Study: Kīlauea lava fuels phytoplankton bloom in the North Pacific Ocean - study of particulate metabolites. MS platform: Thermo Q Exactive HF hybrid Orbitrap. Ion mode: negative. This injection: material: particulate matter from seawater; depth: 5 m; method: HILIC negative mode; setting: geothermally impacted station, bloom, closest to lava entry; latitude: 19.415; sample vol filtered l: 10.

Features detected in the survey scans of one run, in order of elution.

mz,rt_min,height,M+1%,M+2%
340.908,2.98,1.0e5,-,-
121.028,2.99,3.5e5,-,-
435.805,2.99,3.4e5,-,-
649.810,2.99,2.4e5,-,-
328.906,2.99,1.4e5,-,-
280.265,2.99,1.2e5,-,-
96.984,2.99,9.2e4,-,-
421.835,2.99,8.9e4,-,-
169.849,2.99,8.5e4,-,-
510.768,3.01,1.4e5,-,-
72.992,3.01,1.1e5,-,-
83.024,3.03,3.0e5,-,-
508.770,3.03,2.7e5,-,-
429.840,3.03,1.2e5,-,-
740.741,3.03,1.1e5,-,-
137.939,3.03,9.8e4,-,-
419.837,3.04,3.5e5,-,-
526.736,3.04,2.6e5,-,-
186.113,3.04,1.7e5,-,-
77.968,3.04,1.1e5,-,-
98.024,3.06,8.4e4,-,-
148.112,3.06,8.0e4,-,-
126.986,3.09,1.7e5,-,-
336.080,3.09,1.1e5,-,-
599.700,3.09,9.9e4,-,-
98.955,3.09,9.9e4,-,-
613.669,3.09,6.0e4,-,-
132.928,3.10,1.9e5,-,-
61.036,3.10,1.9e5,-,-
528.734,3.10,1.8e5,-,-
314.729,3.10,1.5e5,-,-
524.738,3.10,1.5e5,-,-
615.669,3.10,1.1e5,-,-
60.947,3.12,2.0e5,-,-
617.667,3.12,1.3e5,-,-
461.667,3.12,1.0e5,-,-
84.008,3.12,9.0e4,-,-
389.727,3.12,7.5e4,-,-
597.703,3.13,1.6e5,-,-
378.729,3.13,1.5e5,-,-
467.662,3.13,1.3e5,-,-
610.699,3.13,1.3e5,-,-
695.637,3.13,1.2e5,-,-
143.915,3.13,9.6e4,-,-
167.057,3.15,3.1e5,-,-
481.632,3.15,2.9e5,-,-
396.695,3.15,2.8e5,-,-
381.700,3.15,2.5e5,-,-
387.695,3.15,2.1e5,-,-
89.940,3.15,2.1e5,-,-
654.529,3.15,1.5e5,-,-
136.862,3.15,1.2e5,-,-
478.660,3.15,1.1e5,-,-
561.564,3.15,9.5e4,-,-
312.171,3.15,9.0e4,-,-
307.762,3.16,3.5e5,-,-
483.630,3.16,3.3e5,-,-
565.595,3.16,2.8e5,-,-
474.630,3.16,2.6e5,-,-
472.632,3.16,2.4e5,-,-
485.628,3.16,2.2e5,-,-
463.666,3.16,2.1e5,-,-
559.600,3.16,2.0e5,-,-
312.732,3.16,1.6e5,-,-
204.866,3.16,1.6e5,-,-
476.628,3.16,1.6e5,-,-
479.633,3.16,1.4e5,-,-
225.796,3.16,1.4e5,-,-
470.633,3.16,1.3e5,-,-
574.560,3.16,1.2e5,-,-
401.664,3.16,1.2e5,-,-
60.974,3.16,1.2e5,-,-
310.734,3.16,1.1e5,-,-
595.705,3.16,1.0e5,-,-
265.148,3.16,1.0e5,-,-
403.662,3.16,9.9e4,-,-
238.109,3.16,9.2e4,-,-
211.282,3.16,7.3e4,-,-
289.796,3.16,7.2e4,-,-
223.798,3.18,2.9e5,-,-
608.701,3.18,2.8e5,-,-
60.966,3.18,1.9e5,-,-
652.530,3.18,1.8e5,-,-
206.864,3.18,1.8e5,-,-
650.532,3.18,1.6e5,-,-
572.562,3.18,1.5e5,-,-
221.862,3.18,1.4e5,-,-
117.930,3.18,1.4e5,-,-
570.564,3.18,1.3e5,-,-
91.938,3.18,1.1e5,-,-
604.705,3.20,2.7e5,-,-
465.664,3.20,2.4e5,-,-
221.800,3.20,2.1e5,-,-
60.967,3.20,2.1e5,-,-
298.761,3.20,1.9e5,-,-
697.634,3.20,1.5e5,-,-
227.789,3.20,1.5e5,-,-
786.567,3.20,9.2e4,-,-
250.145,3.20,9.1e4,-,-
552.599,3.20,8.9e4,-,-
134.864,3.21,2.6e5,-,-
198.865,3.21,2.4e5,-,-
506.772,3.21,2.2e5,-,-
127.896,3.21,1.9e5,-,-
218.828,3.21,1.5e5,-,-
209.045,3.24,1.8e5,-,-
411.090,3.24,9.9e4,-,-
107.049,3.24,6.5e4,-,-
206.163,3.24,5.9e4,-,-
140.010,3.27,2.3e5,-,-
61.003,3.27,1.9e5,-,-
155.946,3.29,8.2e4,-,-
98.024,3.29,7.2e4,-,-
107.035,3.30,3.7e5,-,-
109.040,3.30,3.2e5,-,-
649.810,3.30,2.1e5,-,-
61.009,3.30,1.2e5,-,-
60.957,3.32,1.7e5,-,-
199.170,3.32,1.0e5,-,-
60.967,3.33,2.5e5,-,-
357.062,3.33,9.9e4,-,-
740.741,3.33,7.7e4,-,-
421.835,3.35,9.9e4,-,-
74.993,3.35,9.4e4,-,-
96.984,3.35,8.4e4,-,-
417.839,3.37,3.5e5,-,-
60.870,3.37,3.1e5,-,-
238.109,3.37,8.6e4,-,-
224.877,3.37,7.9e4,-,-
121.982,3.37,7.7e4,-,-
117.018,3.37,5.5e4,-,-
136.862,3.37,5.3e4,-,-
61.027,3.38,1.8e5,-,-
328.906,3.38,1.3e5,-,-
186.037,3.38,1.1e5,-,-
256.086,3.38,8.1e4,-,-
738.742,3.38,7.9e4,-,-
427.842,3.40,1.2e5,-,-
463.665,3.40,5.1e4,-,-
439.801,3.41,1.7e5,-,-
194.996,3.41,1.1e5,-,-
89.023,3.41,8.5e4,-,-
340.908,3.43,1.2e5,-,-
137.940,3.43,1.2e5,-,-
143.915,3.43,8.6e4,-,-
91.029,3.44,9.6e4,-,-
72.992,3.44,7.9e4,-,-
126.952,3.46,3.3e5,-,-
60.974,3.47,1.2e5,-,-
137.027,3.47,5.7e4,-,-
348.870,3.49,2.4e5,-,-
240.871,3.49,1.1e5,-,-
651.808,3.50,1.7e5,-,-
330.904,3.50,8.4e4,-,-
193.066,3.50,8.2e4,-,-
98.024,3.54,8.2e4,-,-
124.990,3.54,6.2e4,-,-
61.115,3.55,3.7e5,-,-
196.910,3.55,3.7e5,-,-
60.974,3.57,9.1e4,-,-
64.000,3.57,8.5e4,-,-
325.167,3.57,6.4e4,-,-
126.904,3.60,1.9e5,-,-
133.991,3.60,1.4e5,-,-
134.046,3.60,1.4e5,-,-
184.007,3.60,9.3e4,-,-
156.943,3.60,7.5e4,-,-
256.086,3.63,1.2e5,-,-
60.974,3.63,1.2e5,-,-
272.884,3.63,8.1e4,-,-
235.121,3.65,1.4e5,-,-
60.979,3.66,1.2e5,-,-
249.098,3.66,1.2e5,-,-
171.102,3.66,8.6e4,-,-
154.992,3.66,6.6e4,-,-
60.871,3.68,2.4e5,-,-
228.070,3.68,9.2e4,-,-
112.998,3.68,6.0e4,-,-
84.008,3.69,1.1e5,-,-
141.074,3.74,1.1e5,-,-
169.069,3.75,2.5e5,-,-
227.791,3.75,1.2e5,-,-
61.017,3.77,3.7e5,-,-
155.946,3.77,1.0e5,-,-
221.082,3.78,2.2e5,-,-
109.040,3.78,1.1e5,-,-
102.055,3.78,1.1e5,-,-
136.991,3.78,9.0e4,-,-
103.998,3.78,6.9e4,-,-
60.967,3.80,2.7e5,-,-
112.985,3.80,6.0e4,-,-
64.000,3.82,8.4e4,-,-
186.113,3.83,2.2e5,-,-
61.003,3.83,1.8e5,-,-
272.884,3.83,9.9e4,-,-
250.145,3.83,8.7e4,-,-
238.109,3.86,9.5e4,-,-
171.102,3.86,8.7e4,-,-
325.185,3.88,6.7e4,-,-
214.081,3.89,2.7e5,-,-
137.035,3.89,2.0e5,-,-
447.297,3.89,1.5e5,-,-
93.045,3.89,1.3e5,-,-
156.943,3.89,5.8e4,-,-
60.967,3.91,2.4e5,-,-
565.360,3.91,1.3e5,-,-
211.282,3.96,6.4e4,-,-
228.070,3.99,8.7e4,-,-
124.990,3.99,7.0e4,-,-
187.108,3.99,6.6e4,-,-
106.040,4.00,3.1e5,-,-
129.091,4.00,7.4e4,-,-
60.869,4.02,3.6e5,-,-
174.954,4.03,1.2e5,-,-
60.979,4.05,1.2e5,-,-
377.143,4.06,2.2e5,-,-
214.080,4.09,2.5e5,-,-
192.052,4.09,1.9e5,-,-
60.948,4.09,1.5e5,-,-
61.036,4.09,1.2e5,-,-
96.984,4.11,9.2e4,-,-
61.027,4.13,1.9e5,-,-
238.870,4.14,5.9e4,-,-
125.899,4.16,3.4e5,-,-
89.023,4.16,9.7e4,-,-
134.864,4.16,8.6e4,-,-
143.915,4.16,6.7e4,-,-
294.765,4.17,7.2e4,-,-
199.170,4.19,1.1e5,-,-
184.007,4.19,7.6e4,-,-
346.872,4.20,2.9e5,-,-
60.967,4.20,2.6e5,-,-
301.768,4.20,1.7e5,-,-
305.764,4.20,1.4e5,-,-
196.866,4.22,3.7e5,-,-
207.865,4.22,2.9e5,-,-
303.766,4.22,2.9e5,-,-
285.800,4.22,1.6e5,-,-
383.733,4.22,9.6e4,-,-
212.872,4.22,5.6e4,-,-
292.802,4.23,3.7e5,-,-
435.805,4.23,2.0e5,-,-
419.837,4.23,1.9e5,-,-
439.801,4.23,1.1e5,-,-
526.735,4.23,8.6e4,-,-
115.932,4.23,6.9e4,-,-
216.830,4.25,2.7e5,-,-
517.770,4.25,2.6e5,-,-
417.839,4.25,2.1e5,-,-
112.970,4.25,1.5e5,-,-
328.906,4.25,1.5e5,-,-
519.768,4.25,1.4e5,-,-
130.930,4.25,1.3e5,-,-
127.896,4.25,1.1e5,-,-
508.769,4.25,1.1e5,-,-
194.868,4.26,3.5e5,-,-
515.772,4.26,2.4e5,-,-
437.803,4.26,2.1e5,-,-
296.798,4.26,1.7e5,-,-
95.951,4.26,1.6e5,-,-
198.865,4.26,1.1e5,-,-
60.947,4.26,1.1e5,-,-
101.023,4.26,5.7e4,-,-
562.875,4.28,3.1e5,-,-
338.910,4.28,2.3e5,-,-
348.870,4.28,2.1e5,-,-
283.802,4.28,1.7e5,-,-
651.808,4.28,1.6e5,-,-
427.841,4.28,8.4e4,-,-
129.091,4.28,6.0e4,-,-
61.027,4.29,1.8e5,-,-
79.956,4.29,1.2e5,-,-
60.974,4.31,1.2e5,-,-
212.016,4.31,4.5e4,-,-
158.911,4.34,6.2e4,-,-
84.950,4.35,2.4e5,-,-
122.024,4.37,6.1e4,-,-
95.979,4.39,3.6e5,-,-
60.967,4.39,3.2e5,-,-
169.849,4.39,6.8e4,-,-
60.975,4.40,1.1e5,-,-
311.169,4.40,8.6e4,-,-
649.810,4.42,1.5e5,-,-
240.871,4.42,8.6e4,-,-
237.871,4.42,7.1e4,-,-
60.947,4.43,1.2e5,-,-
187.108,4.43,8.2e4,-,-
266.090,4.45,1.3e5,-,-
329.086,4.48,1.2e5,-,-
135.043,4.48,8.8e4,-,-
129.091,4.48,7.1e4,-,-
61.027,4.49,1.9e5,-,-
139.031,4.49,1.1e5,-,-
72.992,4.51,8.6e4,-,-
83.024,4.52,2.9e5,-,-
302.066,4.52,1.7e5,-,-
312.095,4.52,1.2e5,-,-
134.864,4.52,8.7e4,-,-
137.940,4.54,1.2e5,-,-
533.187,4.54,6.7e4,-,-
288.072,4.55,1.5e5,-,-
61.009,4.55,1.2e5,-,-
92.024,4.55,7.1e4,-,-
212.872,4.55,5.6e4,-,-
60.967,4.57,1.6e5,-,-
214.080,4.58,2.7e5,-,-
140.009,4.62,1.6e5,-,-
61.998,4.63,1.3e5,-,-
109.040,4.65,1.4e5,-,-
477.178,4.65,9.1e4,-,-
60.957,4.66,1.6e5,-,-
106.980,4.66,8.6e4,-,-
124.990,4.66,8.6e4,-,-
185.012,4.68,1.0e5,-,-
250.145,4.69,8.3e4,-,-
61.002,4.71,2.4e5,-,-
227.785,4.71,1.3e5,-,-
137.026,4.71,5.0e4,-,-
87.008,4.72,2.1e5,-,-
249.098,4.72,7.4e4,-,-
152.038,4.74,1.8e5,-,-
228.070,4.74,7.9e4,-,-
60.967,4.75,3.1e5,-,-
74.991,4.75,1.2e5,-,-
134.864,4.75,5.2e4,-,-
61.115,4.77,2.9e5,-,-
150.085,4.77,1.0e5,-,-
93.000,4.78,3.3e5,-,-
60.967,4.78,2.6e5,-,-
155.946,4.78,1.5e5,-,-
61.036,4.78,1.3e5,-,-
195.082,4.78,1.1e5,-,-
112.985,4.78,7.6e4,-,-
60.957,4.80,2.1e5,-,-
60.979,4.80,8.8e4,-,-
227.780,4.80,8.7e4,-,-
233.155,4.80,7.5e4,-,-
238.870,4.80,6.8e4,-,-
208.934,4.81,8.1e4,-,-
206.163,4.83,7.6e4,-,-
61.004,4.84,1.2e5,-,-
435.805,4.84,1.0e5,-,-
64.000,4.86,6.8e4,-,-
214.081,4.88,2.2e5,-,-
60.947,4.88,1.5e5,-,-
115.039,4.88,1.5e5,-,-
192.911,4.88,8.5e4,-,-
118.926,4.89,9.6e4,-,-
232.925,4.91,1.8e5,-,-
156.943,4.92,9.6e4,-,-
235.954,4.92,9.4e4,-,-
135.029,4.92,7.0e4,-,-
274.094,4.92,6.7e4,-,-
194.076,4.94,3.6e5,-,-
217.119,4.94,9.0e4,-,-
325.185,4.94,8.7e4,-,-
238.109,4.94,8.1e4,-,-
148.112,4.94,7.9e4,-,-
137.027,4.94,7.5e4,-,-
60.967,4.97,2.6e5,-,-
411.090,4.97,1.2e5,-,-
94.029,4.98,6.5e4,-,-
195.082,5.00,1.2e5,-,-
130.930,5.00,8.1e4,-,-
517.769,5.01,5.1e4,-,-
60.974,5.03,1.1e5,-,-
60.967,5.05,2.0e5,-,-
292.892,5.05,1.2e5,-,-
240.871,5.05,1.0e5,-,-
212.017,5.05,5.9e4,-,-
83.024,5.06,3.4e5,-,-
129.091,5.06,7.4e4,-,-
357.062,5.08,1.1e5,-,-
226.108,5.08,8.5e4,-,-
272.884,5.09,1.2e5,-,-
311.169,5.09,9.9e4,-,-
228.070,5.09,9.7e4,-,-
355.098,5.09,9.2e4,-,-
60.948,5.11,1.3e5,-,-
60.957,5.14,1.9e5,-,-
60.967,5.15,3.0e5,-,-
173.957,5.15,1.7e5,-,-
227.785,5.15,1.4e5,-,-
61.009,5.15,8.8e4,-,-
185.003,5.15,7.8e4,-,-
112.998,5.15,5.8e4,-,-
87.044,5.17,3.6e5,-,-
280.265,5.17,1.2e5,-,-
310.903,5.17,1.0e5,-,-
96.984,5.17,9.0e4,-,-
156.943,5.22,8.6e4,-,-
438.808,5.23,3.0e5,-,-
224.803,5.23,1.9e5,-,-
304.771,5.23,1.9e5,-,-
79.956,5.23,9.5e4,-,-
226.801,5.25,1.5e5,-,-
74.992,5.25,8.5e4,-,-
360.715,5.25,6.8e4,-,-
311.169,5.26,6.2e4,-,-
318.738,5.28,2.6e5,-,-
